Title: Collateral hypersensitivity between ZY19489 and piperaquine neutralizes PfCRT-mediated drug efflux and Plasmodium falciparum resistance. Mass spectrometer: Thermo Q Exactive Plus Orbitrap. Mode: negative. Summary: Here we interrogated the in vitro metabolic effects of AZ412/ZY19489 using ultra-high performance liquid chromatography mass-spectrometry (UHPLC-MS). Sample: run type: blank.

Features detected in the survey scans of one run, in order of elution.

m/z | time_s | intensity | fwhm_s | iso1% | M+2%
215.185 | 650 | 1.2e5 | 208 | - | -
185.082 | 651 | 5.1e4 | 9 | - | -
133.051 | 654 | 1.7e5 | 8 | - | -
276.200 | 658 | 5.6e4 | 66 | 16 | -
143.035 | 661 | 5.1e4 | 7 | - | -
147.067 | 675 | 7.8e4 | 8 | - | -
161.046 | 678 | 6.6e4 | 6 | - | -
165.039 | 680 | 5.6e4 | 7 | - | -
219.088 | 687 | 2.1e5 | 4 | - | -
116.036 | 687 | 6.8e4 | 29 | - | -
165.039 | 687 | 5.2e4 | 6 | - | -
219.088 | 696 | 2.8e5 | 22 | - | -
171.067 | 703 | 1.4e5 | 8 | 9 | -
143.035 | 703 | 3.9e5 | 7 | 6 | -
145.051 | 703 | 7.6e4 | 15 | - | -
204.943 | 707 | 8.2e4 | 32 | - | -
177.077 | 708 | 1.5e5 | 50 | 8 | -
172.901 | 709 | 1.2e5 | 6 | - | -
174.899 | 709 | 1.2e5 | 6 | - | -
160.936 | 710 | 3.1e5 | 127 | - | -
185.082 | 710 | 7.2e4 | 8 | - | -
157.051 | 713 | 2.2e5 | 6 | 8 | -
113.061 | 713 | 1.0e5 | 7 | - | -
263.076 | 713 | 7.8e4 | 6 | - | -
129.056 | 717 | 1.7e5 | 8 | 11 | -
116.036 | 718 | 8.1e4 | 63 | - | -
265.092 | 720 | 2.9e5 | 7 | 8 | -
264.095 | 720 | 1.5e5 | 6 | 8 | 16
241.070 | 720 | 1.4e5 | 6 | 10 | -
227.054 | 720 | 5.1e4 | 6 | - | -
234.107 | 723 | 9.6e4 | 62 | - | -
262.130 | 725 | 5.9e4 | 30 | - | -
219.088 | 726 | 3.3e5 | 42 | 11 | -
165.039 | 727 | 6.5e4 | 37 | - | -
199.023 | 729 | 6.2e4 | 6 | - | -
171.067 | 736 | 8.3e4 | 8 | - | -
111.046 | 736 | 5.8e4 | 6 | - | -
155.035 | 736 | 1.7e5 | 6 | 7 | -
153.016 | 737 | 1.3e5 | 125 | - | -
196.027 | 737 | 6.4e4 | 143 | - | -
197.023 | 737 | 6.2e4 | 143 | - | -
151.040 | 738 | 1.6e5 | 6 | 8 | -
152.020 | 738 | 9.5e4 | 127 | - | -
210.151 | 739 | 2.9e5 | 9 | 15 | -
232.120 | 739 | 2.1e5 | 163 | - | -
165.039 | 739 | 6.9e4 | 20 | - | -
206.119 | 741 | 5.6e4 | 8 | - | -
251.052 | 742 | 5.5e4 | 45 | - | -
344.282 | 743 | 1.1e5 | 8 | 21 | -
218.104 | 743 | 6.9e4 | 101 | - | -
169.049 | 745 | 4.7e5 | 19 | - | -
299.007 | 746 | 1.7e5 | 26 | 9 | -
284.991 | 746 | 8.0e4 | 22 | - | -
327.039 | 746 | 6.8e4 | 26 | - | -
202.988 | 746 | 3.7e5 | 31 | - | -
246.135 | 746 | 5.6e4 | 146 | - | -
231.019 | 747 | 5.8e4 | 33 | - | -
201.026 | 747 | 4.9e4 | 29 | - | -
245.035 | 749 | 2.9e5 | 35 | - | -
141.056 | 749 | 2.6e5 | 44 | - | -
207.049 | 756 | 5.7e4 | 18 | - | -
179.015 | 756 | 7.5e4 | 108 | - | -
115.004 | 761 | 5.9e4 | 11 | - | -
219.088 | 763 | 1.6e5 | 3 | - | -
157.051 | 763 | 1.1e5 | 7 | 9 | -
200.166 | 763 | 1.1e5 | 50 | - | -
172.098 | 763 | 4.0e5 | 131 | - | -
183.067 | 765 | 5.8e4 | 6 | - | -
219.088 | 765 | 1.7e5 | 9 | - | -
178.019 | 767 | 5.9e4 | 108 | - | -
175.062 | 768 | 5.3e4 | 7 | - | -
155.033 | 769 | 6.9e4 | 53 | - | -
289.214 | 770 | 6.0e4 | 103 | - | -
161.082 | 773 | 6.7e4 | 11 | - | -
173.046 | 773 | 6.0e4 | 6 | - | -
219.088 | 774 | 1.7e5 | 6 | - | -
219.088 | 783 | 1.7e5 | 25 | - | -
161.046 | 784 | 1.3e5 | 8 | - | -
201.077 | 784 | 6.6e4 | 8 | - | -
187.062 | 787 | 1.4e5 | 10 | - | -
147.030 | 788 | 1.8e5 | 8 | - | -
173.046 | 791 | 6.1e4 | 15 | - | -
157.051 | 793 | 2.6e5 | 6 | 9 | -
304.178 | 795 | 5.1e4 | 67 | - | -
258.208 | 796 | 9.6e4 | 25 | 16 | -
133.015 | 797 | 1.4e5 | 8 | - | -
164.042 | 797 | 4.9e4 | 13 | - | -
217.109 | 798 | 6.2e4 | 101 | - | -
262.130 | 800 | 7.5e4 | 25 | - | -
202.109 | 800 | 1.3e5 | 21 | 10 | -
147.067 | 800 | 8.2e4 | 19 | - | -
174.957 | 802 | 4.6e5 | 21 | - | -
145.051 | 803 | 4.4e5 | 7 | 7 | -
217.069 | 803 | 5.1e4 | 11 | - | -
218.065 | 803 | 1.2e5 | 11 | - | -
112.041 | 803 | 1.0e5 | 11 | - | -
117.056 | 806 | 2.1e5 | 24 | - | -
168.067 | 806 | 7.9e4 | 84 | - | -
228.197 | 808 | 2.9e5 | 25 | 15 | -
131.035 | 808 | 1.1e5 | 8 | - | -
171.067 | 810 | 1.8e5 | 8 | 9 | -
127.077 | 810 | 7.1e4 | 7 | - | -
277.091 | 810 | 6.1e4 | 6 | - | -
219.088 | 811 | 1.5e5 | 16 | - | -
244.156 | 811 | 7.5e4 | 66 | - | -
154.088 | 813 | 1.9e5 | 26 | 9 | -
150.056 | 813 | 6.0e4 | 62 | - | -
189.095 | 813 | 5.0e4 | 16 | - | -
220.027 | 813 | 1.1e5 | 87 | - | -
112.986 | 817 | 2.5e5 | 10 | - | -
161.046 | 820 | 1.4e5 | 8 | - | -
143.072 | 822 | 4.0e5 | 34 | - | -
219.088 | 822 | 1.5e5 | 18 | - | -
242.213 | 822 | 7.3e4 | 19 | - | -
169.051 | 824 | 1.7e5 | 6 | 9 | -
275.076 | 824 | 5.4e4 | 6 | - | -
173.082 | 826 | 4.6e5 | 50 | - | -
165.039 | 826 | 9.1e4 | 88 | - | -
219.031 | 826 | 5.2e4 | 88 | - | -
150.024 | 827 | 8.5e4 | 161 | - | -
203.110 | 827 | 5.4e4 | 100 | - | -
130.051 | 828 | 7.1e4 | 12 | - | -
161.082 | 828 | 3.1e5 | 11 | 7 | -
151.020 | 828 | 1.2e5 | 165 | - | -
263.035 | 829 | 1.6e5 | 65 | - | -
305.050 | 829 | 5.3e4 | 63 | - | -
221.024 | 830 | 8.5e4 | 86 | - | -
157.051 | 831 | 4.4e5 | 6 | 8 | -
239.034 | 831 | 7.4e4 | 89 | - | -
299.235 | 831 | 7.1e4 | 17 | 21 | -
306.046 | 831 | 6.9e4 | 61 | - | -
262.039 | 832 | 2.5e5 | 71 | - | -
238.038 | 832 | 9.0e4 | 88 | - | -
260.046 | 832 | 5.3e4 | 50 | - | -
193.034 | 832 | 4.9e4 | 106 | - | -
174.025 | 833 | 5.2e4 | 83 | - | -
202.039 | 833 | 4.9e4 | 64 | - | -
171.067 | 833 | 1.8e5 | 9 | 12 | -
217.035 | 834 | 1.5e5 | 62 | - | -
194.031 | 834 | 1.3e5 | 148 | - | -
127.077 | 834 | 7.7e4 | 8 | - | -
131.014 | 834 | 6.5e4 | 143 | - | -
183.067 | 834 | 5.9e4 | 7 | - | -
277.092 | 834 | 5.9e4 | 6 | - | -
218.032 | 835 | 2.9e5 | 64 | - | -
219.028 | 835 | 2.2e5 | 76 | 17 | -
261.042 | 835 | 1.5e5 | 64 | - | -
195.027 | 835 | 1.3e5 | 148 | - | -
271.120 | 835 | 2.3e5 | 5 | 15 | 7
203.035 | 835 | 6.4e4 | 17 | - | -
200.954 | 836 | 2.6e5 | 3 | - | -
147.030 | 836 | 1.8e5 | 5 | - | -
214.969 | 836 | 1.5e5 | 2 | - | -
343.141 | 836 | 6.4e4 | 4 | - | -
177.040 | 836 | 5.5e4 | 4 | - | -
357.157 | 837 | 3.7e5 | 5 | 18 | -
288.968 | 837 | 1.6e5 | 5 | - | -
138.971 | 837 | 1.3e5 | 2 | - | -
186.078 | 837 | 5.3e4 | 4 | - | -
117.020 | 837 | 5.2e4 | 8 | - | -
246.956 | 838 | 1.3e5 | 4 | - | -
287.972 | 838 | 1.2e5 | 4 | - | -
286.991 | 838 | 8.6e4 | 2 | - | -
189.041 | 838 | 8.4e4 | 4 | - | -
245.960 | 838 | 6.1e4 | 4 | - | -
264.138 | 838 | 5.2e4 | 30 | - | -
900.798 | 838 | 4.9e4 | 20 | - | -
548.868 | 838 | 4.6e5 | 29 | - | -
333.112 | 838 | 2.3e5 | 4 | 16 | 27
202.949 | 838 | 1.6e5 | 10 | - | -
268.133 | 838 | 1.0e5 | 7 | - | -
244.961 | 838 | 9.2e4 | 9 | - | -
350.851 | 838 | 7.6e4 | 2 | - | -
272.975 | 838 | 7.2e4 | 6 | - | -
721.824 | 838 | 6.9e4 | 10 | - | -
481.086 | 838 | 6.0e4 | 3 | - | -
258.959 | 838 | 5.4e4 | 5 | - | -
537.877 | 838 | 5.1e4 | 8 | - | -
274.883 | 839 | 4.4e5 | 11 | - | -
350.910 | 839 | 3.3e5 | 3 | - | -
138.971 | 839 | 3.1e5 | 5 | - | -
724.833 | 839 | 2.1e5 | 24 | - | -
889.806 | 839 | 8.8e4 | 6 | - | -
378.914 | 839 | 8.1e4 | 7 | - | -
169.051 | 839 | 7.8e4 | 6 | - | -
625.860 | 839 | 1.4e5 | 13 | - | -
350.874 | 839 | 9.8e4 | 5 | - | -
951.904 | 839 | 9.7e4 | 7 | - | -
879.318 | 839 | 5.0e4 | 6 | - | -
915.360 | 840 | 2.6e5 | 6 | - | -
388.869 | 840 | 1.6e5 | 36 | - | -
740.798 | 840 | 1.2e5 | 6 | - | -
879.818 | 840 | 1.1e5 | 6 | 41 | -
383.908 | 840 | 7.1e4 | 9 | - | -
542.858 | 841 | 1.6e5 | 6 | - | -
801.824 | 841 | 1.3e5 | 10 | - | -
564.833 | 841 | 1.3e5 | 12 | - | -
641.324 | 841 | 8.2e4 | 10 | - | -
254.104 | 841 | 7.3e4 | 6 | - | -
809.807 | 841 | 7.1e4 | 5 | - | -
886.801 | 841 | 6.4e4 | 6 | - | -
258.976 | 841 | 6.3e4 | 6 | - | -
915.861 | 841 | 5.7e4 | 6 | - | -
977.788 | 841 | 5.4e4 | 7 | - | -
827.378 | 841 | 3.5e5 | 6 | 14 | -
710.837 | 841 | 3.0e5 | 11 | - | -
121.030 | 841 | 2.8e5 | 5 | - | -
714.830 | 841 | 2.7e5 | 6 | 16 | -
533.875 | 841 | 2.6e5 | 8 | - | -
802.812 | 841 | 1.7e5 | 5 | - | -
213.973 | 841 | 1.6e5 | 7 | - | -
615.370 | 841 | 8.7e4 | 5 | 85 | -
709.840 | 841 | 8.3e4 | 11 | - | -
832.003 | 841 | 7.3e4 | 5 | - | -
943.392 | 841 | 7.1e4 | 6 | - | -
545.860 | 841 | 6.9e4 | 8 | - | -
927.339 | 841 | 6.7e4 | 7 | - | -
633.842 | 841 | 5.7e4 | 14 | - | -
234.924 | 841 | 5.1e4 | 3 | - | -
637.838 | 841 | 4.8e4 | 5 | - | -
538.865 | 842 | 4.3e5 | 6 | 12 | -
739.395 | 842 | 2.8e5 | 7 | 16 | -
966.797 | 842 | 2.1e5 | 6 | 16 | -
902.774 | 842 | 2.1e5 | 6 | - | -
553.342 | 842 | 1.5e5 | 7 | - | -
651.413 | 842 | 1.4e5 | 6 | - | -
384.904 | 842 | 1.4e5 | 8 | - | -
755.763 | 842 | 1.2e5 | 10 | - | -
703.353 | 842 | 1.2e5 | 7 | - | -
855.409 | 842 | 1.1e5 | 5 | - | -
890.794 | 842 | 8.2e4 | 6 | - | -
827.880 | 842 | 7.9e4 | 5 | 61 | -
791.335 | 842 | 7.9e4 | 7 | 116 | -
630.841 | 842 | 7.3e4 | 7 | - | -
725.821 | 842 | 6.4e4 | 3 | - | -
767.427 | 842 | 5.9e4 | 5 | - | -
839.356 | 842 | 5.6e4 | 7 | - | -
718.823 | 842 | 5.0e4 | 7 | - | -
638.826 | 842 | 4.9e4 | 6 | - | -
751.374 | 842 | 4.8e4 | 6 | - | -
159.067 | 842 | 3.9e5 | 8 | - | -
143.072 | 842 | 3.6e5 | 10 | - | -
450.883 | 842 | 3.2e5 | 6 | - | -
186.936 | 842 | 9.3e4 | 5 | - | -
462.862 | 842 | 8.4e4 | 5 | - | -
477.339 | 842 | 6.8e4 | 7 | - | -
174.894 | 843 | 1.8e5 | 5 | - | -
174.627 | 843 | 1.4e5 | 5 | - | -
350.989 | 843 | 1.2e5 | 7 | - | -
465.360 | 843 | 1.1e5 | 7 | - | -
175.289 | 843 | 7.2e4 | 4 | - | -
392.878 | 843 | 6.6e4 | 11 | - | -
978.775 | 843 | 5.6e4 | 4 | - | -
446.890 | 843 | 5.4e4 | 7 | - | -
679.997 | 843 | 5.1e4 | 8 | - | -
653.303 | 843 | 4.8e4 | 8 | - | -
174.941 | 843 | 3.1e5 | 3 | - | -
174.974 | 843 | 2.5e5 | 4 | - | -
350.876 | 843 | 1.1e5 | 3 | - | -
175.287 | 843 | 7.1e4 | 9 | - | -
565.321 | 843 | 6.0e4 | 7 | - | -
618.862 | 843 | 4.8e4 | 9 | - | -
713.842 | 844 | 1.5e5 | 13 | - | -
362.901 | 844 | 8.0e4 | 7 | - | -
376.884 | 844 | 6.2e4 | 7 | - | -
275.883 | 844 | 5.3e4 | 11 | - | -
264.953 | 845 | 3.3e5 | 6 | - | -
174.933 | 845 | 2.6e5 | 10 | - | -
579.798 | 845 | 2.4e5 | 16 | - | -
389.356 | 845 | 4.8e4 | 7 | - | -
157.124 | 845 | 4.4e5 | 7 | - | -
166.015 | 845 | 1.6e5 | 6 | - | -
174.895 | 845 | 1.3e5 | 3 | - | -
132.995 | 846 | 5.6e4 | 6 | - | -
350.854 | 846 | 5.5e4 | 4 | - | -
263.010 | 846 | 5.4e4 | 6 | - | -
174.973 | 846 | 1.5e5 | 3 | - | -
189.077 | 846 | 1.5e5 | 9 | - | -
214.969 | 848 | 2.9e5 | 14 | - | -
174.962 | 849 | 2.2e5 | 3 | - | -
136.077 | 851 | 1.5e5 | 14 | 12 | -
201.077 | 852 | 4.3e5 | 6 | 10 | -
299.235 | 852 | 6.0e4 | 14 | - | -
381.073 | 852 | 2.5e5 | 5 | 12 | -
174.895 | 853 | 7.0e4 | 11 | - | -
177.040 | 854 | 5.8e4 | 9 | - | -
174.962 | 855 | 2.2e5 | 8 | - | -
191.020 | 855 | 1.1e5 | 12 | - | -
175.020 | 855 | 7.0e4 | 13 | - | -
411.084 | 856 | 6.6e4 | 6 | - | -
196.924 | 856 | 9.1e4 | 6 | - | -
174.965 | 856 | 6.4e4 | 7 | - | -
274.921 | 856 | 6.2e4 | 7 | - | -
174.948 | 856 | 6.1e4 | 6 | - | -
174.970 | 857 | 5.2e4 | 5 | - | -
448.890 | 857 | 1.8e5 | 7 | - | -
174.963 | 857 | 8.6e4 | 6 | - | -
163.041 | 858 | 1.2e5 | 7 | - | -
175.019 | 858 | 6.1e4 | 10 | - | -
199.062 | 859 | 5.9e4 | 10 | - | -
256.961 | 860 | 1.7e5 | 47 | - | -
174.982 | 860 | 9.7e4 | 7 | - | -
174.973 | 860 | 9.0e4 | 3 | - | -
202.109 | 860 | 6.9e4 | 15 | - | -
174.895 | 860 | 6.0e4 | 15 | - | -
313.130 | 861 | 6.9e4 | 7 | - | -
112.041 | 862 | 6.7e4 | 8 | - | -
260.151 | 863 | 1.3e5 | 38 | 14 | -
278.111 | 863 | 8.2e4 | 8 | - | -
205.072 | 863 | 5.1e4 | 11 | - | -
279.107 | 864 | 1.8e5 | 9 | 9 | -
215.093 | 864 | 8.6e4 | 11 | - | -
156.067 | 864 | 7.4e4 | 19 | - | -
246.135 | 864 | 6.0e4 | 84 | - | -
203.057 | 865 | 1.4e5 | 9 | - | -
174.974 | 865 | 7.2e4 | 3 | - | -
237.096 | 865 | 5.2e4 | 7 | - | -
174.933 | 865 | 7.7e4 | 12 | - | -
153.056 | 865 | 5.5e4 | 11 | - | -
200.130 | 866 | 1.1e5 | 17 | - | -
174.086 | 868 | 1.2e5 | 14 | - | -
174.940 | 868 | 8.7e4 | 3 | - | -
174.975 | 868 | 6.4e4 | 2 | - | -
211.098 | 870 | 1.1e5 | 7 | 11 | -
174.982 | 870 | 4.8e4 | 9 | - | -
174.961 | 871 | 1.1e5 | 14 | - | -
161.082 | 871 | 3.6e5 | 8 | 9 | -
281.123 | 872 | 7.7e4 | 7 | - | -
191.093 | 873 | 2.8e5 | 15 | - | -
380.890 | 873 | 4.8e4 | 38 | - | -
261.096 | 874 | 6.6e4 | 15 | - | -
259.098 | 875 | 1.2e5 | 8 | - | -
258.102 | 875 | 1.0e5 | 8 | - | -
182.046 | 875 | 4.8e4 | 6 | - | -
189.094 | 876 | 2.9e5 | 8 | 7 | -
251.112 | 876 | 1.5e5 | 9 | 9 | -
394.886 | 876 | 6.1e4 | 32 | - | -
232.105 | 876 | 5.5e4 | 7 | - | -
213.078 | 876 | 5.1e4 | 5 | - | -
250.116 | 877 | 7.0e4 | 10 | - | -
188.098 | 877 | 7.0e4 | 8 | - | -
227.091 | 877 | 4.9e4 | 8 | - | -
286.240 | 878 | 4.8e5 | 10 | 20 | -
199.062 | 879 | 1.1e5 | 7 | - | -
197.082 | 879 | 5.4e4 | 8 | - | -
199.098 | 880 | 1.0e5 | 14 | - | -
215.177 | 880 | 7.5e4 | 21 | - | -
196.977 | 880 | 1.2e5 | 5 | - | -
415.356 | 882 | 3.0e5 | 12 | 23 | -
401.340 | 883 | 9.4e4 | 41 | 25 | -
158.083 | 883 | 8.9e4 | 17 | - | -
391.311 | 883 | 6.0e4 | 13 | - | -
211.098 | 885 | 1.8e5 | 9 | 15 | -
157.051 | 885 | 1.1e5 | 8 | - | -
228.125 | 885 | 1.0e5 | 9 | - | -
272.115 | 885 | 1.2e5 | 7 | 16 | -
182.989 | 887 | 1.7e5 | 22 | - | -
163.041 | 887 | 1.2e5 | 6 | - | -
219.088 | 887 | 1.0e5 | 69 | - | -
174.961 | 887 | 6.7e4 | 6 | - | -
216.039 | 887 | 5.1e4 | 37 | - | -
202.988 | 888 | 5.8e4 | 55 | - | -
175.021 | 888 | 5.1e4 | 4 | - | -
217.004 | 888 | 3.5e5 | 80 | - | -
150.024 | 888 | 9.5e4 | 30 | - | -
221.027 | 888 | 4.9e4 | 28 | - | -
191.093 | 889 | 2.1e5 | 6 | - | -
169.049 | 890 | 7.5e4 | 65 | - | -
313.130 | 891 | 3.1e5 | 7 | 18 | -
373.152 | 891 | 1.5e5 | 6 | 20 | -
205.072 | 891 | 8.5e4 | 7 | - | -
149.061 | 891 | 8.2e4 | 16 | - | -
198.078 | 891 | 4.3e5 | 5 | 10 | -
203.035 | 891 | 9.9e4 | 31 | - | -
127.002 | 892 | 8.4e4 | 63 | - | -
292.178 | 892 | 6.6e4 | 19 | - | -
268.133 | 892 | 5.1e4 | 15 | - | -
172.099 | 893 | 2.9e5 | 35 | - | -
355.262 | 893 | 2.5e5 | 9 | 22 | -
385.188 | 893 | 1.9e5 | 5 | - | -
163.062 | 893 | 1.8e5 | 6 | - | -
323.132 | 893 | 1.4e5 | 7 | 19 | 15
123.626 | 893 | 1.2e5 | 7 | - | -
344.136 | 893 | 1.2e5 | 6 | 14 | -
337.148 | 893 | 5.0e4 | 7 | - | -
481.086 | 893 | 2.3e5 | 7 | 18 | -
360.131 | 893 | 6.3e4 | 6 | - | -
603.263 | 893 | 5.8e4 | 4 | - | -
175.021 | 894 | 5.1e4 | 6 | - | -
410.150 | 894 | 4.8e4 | 6 | - | -
208.135 | 894 | 3.4e5 | 10 | 13 | -
480.089 | 894 | 6.6e4 | 7 | - | -
341.246 | 894 | 6.6e4 | 38 | 20 | -
237.042 | 895 | 5.2e4 | 25 | - | -
217.072 | 896 | 4.3e5 | 7 | 10 | -
238.038 | 896 | 9.2e4 | 34 | - | -
202.039 | 896 | 6.7e4 | 43 | - | -
270.136 | 897 | 6.9e4 | 14 | - | -
174.961 | 897 | 6.2e4 | 19 | - | -
218.032 | 898 | 4.1e5 | 35 | - | -
